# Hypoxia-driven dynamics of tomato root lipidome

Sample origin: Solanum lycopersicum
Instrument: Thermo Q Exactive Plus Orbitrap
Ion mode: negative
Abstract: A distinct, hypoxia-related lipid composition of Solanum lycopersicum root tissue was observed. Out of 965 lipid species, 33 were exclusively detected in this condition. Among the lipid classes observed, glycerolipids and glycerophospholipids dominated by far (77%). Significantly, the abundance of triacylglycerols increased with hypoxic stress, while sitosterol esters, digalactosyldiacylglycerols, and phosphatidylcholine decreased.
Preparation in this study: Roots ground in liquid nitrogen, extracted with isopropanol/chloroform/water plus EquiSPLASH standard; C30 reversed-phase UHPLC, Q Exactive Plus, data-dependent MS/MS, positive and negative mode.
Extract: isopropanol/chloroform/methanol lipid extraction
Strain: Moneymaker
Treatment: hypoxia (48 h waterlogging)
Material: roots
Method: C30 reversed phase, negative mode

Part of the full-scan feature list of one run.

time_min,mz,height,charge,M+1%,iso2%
0.35,115.9155,7.3e4,-,-,-
0.35,144.9165,6.3e4,-,-,-
0.35,200.8583,2.8e5,-,-,-
0.36,207.8363,5.2e5,-,-,-
0.36,136.8905,4.7e5,-,-,-
0.36,133.9224,4.5e5,-,-,-
0.36,117.9178,3.3e5,-,-,-
0.36,130.9278,2.1e5,-,-,-
0.36,261.9143,1.9e5,-,-,-
0.36,135.8937,1.8e5,-,-,-
0.36,128.9584,1.5e5,-,-,-
0.36,168.8354,1.0e5,-,-,-
0.36,260.9164,1.0e5,-,-,-
0.36,132.8990,8.8e4,-,-,-
0.36,172.8292,8.3e4,-,-,-
0.36,153.8676,7.6e4,-,-,-
0.36,137.8907,6.5e4,-,-,-
0.36,251.8854,6.1e4,-,-,-
0.36,242.9435,5.8e4,-,-,-
0.36,115.9604,5.8e4,-,-,-
0.36,155.8646,5.3e4,-,-,-
0.39,101.9400,2.1e5,-,-,-
0.39,146.9266,1.3e5,-,-,-
0.39,244.8487,7.0e4,-,-,-
0.43,115.9153,7.7e4,-,-,-
0.47,158.8921,5.3e4,-,-,-
0.47,117.9178,3.3e5,-,-,-
0.47,146.9375,8.6e4,-,-,-
0.49,112.9802,5.2e4,-,-,-
0.52,115.8791,5.7e4,-,-,-
0.54,222.8779,1.0e5,-,-,-
0.56,146.9375,8.1e4,-,-,-
0.57,133.9224,3.9e5,-,-,-
0.57,117.9178,3.6e5,-,-,-
0.57,219.8783,7.2e4,-,-,-
0.60,115.9150,6.8e4,-,-,-
0.61,117.9238,1.2e5,-,-,-
0.64,163.9209,6.3e4,-,-,-
0.65,144.9282,6.6e4,-,-,-
0.66,100.9246,4.2e5,-,-,-
0.66,117.9178,3.9e5,-,-,-
0.66,114.9327,3.6e5,-,-,-
0.66,230.9557,5.9e4,-,-,-
0.67,160.9345,1.2e5,-,-,-
0.67,241.9135,1.2e5,-,-,-
0.67,144.9177,6.8e4,-,-,-
0.67,220.8771,6.2e4,-,-,-
0.70,158.9771,8.2e4,-,-,-
0.70,259.9008,8.1e4,-,-,-
0.72,158.8921,5.8e4,-,-,-
0.73,146.9221,3.2e5,-,-,-
0.73,116.9237,6.2e4,-,-,-
0.73,111.0075,5.8e4,-,-,-
0.74,145.0495,3.0e5,-,-,-
0.74,119.9230,1.3e5,-,-,-
0.74,340.8598,9.5e4,-,-,-
0.74,343.8522,8.8e4,-,-,-
0.74,115.8792,6.4e4,-,-,-
0.75,148.9379,8.9e4,-,-,-
0.75,171.9309,6.4e4,-,-,-
0.75,193.9307,6.0e4,-,-,-
0.76,131.9144,2.9e5,-,-,-
0.76,174.9255,1.3e5,1,17,-
0.76,158.8920,5.6e4,-,-,-
0.78,146.9222,3.6e5,1,20,56
0.78,151.9879,9.8e4,-,-,-
0.78,115.9160,9.7e4,-,-,-
0.78,115.9598,6.4e4,-,-,-
0.78,287.9038,5.8e4,-,-,-
0.79,258.9009,3.3e5,-,-,-
0.79,147.9201,2.3e5,-,-,-
0.79,341.8574,2.3e5,-,-,-
0.80,117.9178,4.8e5,-,-,-
0.80,114.9328,4.5e5,-,-,-
0.80,130.9278,2.9e5,-,-,-
0.80,101.9228,1.3e5,-,-,-
0.80,196.9212,1.1e5,-,-,-
0.80,112.9976,5.5e4,-,-,-
0.83,135.8936,5.6e5,-,-,-
0.83,101.9323,4.7e5,-,-,-
0.83,163.8393,2.3e5,-,-,-
0.83,165.8365,2.0e5,-,-,-
0.83,160.9785,1.6e5,-,-,-
0.83,134.9206,1.5e5,-,-,-
0.83,102.9305,1.1e5,-,-,-
0.86,112.9798,3.6e5,-,-,-
0.86,261.9144,3.0e5,-,-,-
0.86,183.8972,2.6e5,-,-,-
0.86,251.8852,2.3e5,-,-,-
0.86,517.1326,1.6e5,-,-,-
0.86,173.8682,1.2e5,-,-,-
0.86,393.0499,1.2e5,-,-,-
0.86,262.9118,1.1e5,-,-,-
0.86,129.8781,1.1e5,-,-,-
0.86,328.9041,1.0e5,-,-,-
0.86,329.9017,9.3e4,-,-,-
0.86,182.8993,8.4e4,-,-,-
0.88,358.0830,5.6e5,-,-,-
0.88,234.0699,5.5e5,-,-,-
0.88,240.0280,5.5e5,-,-,-
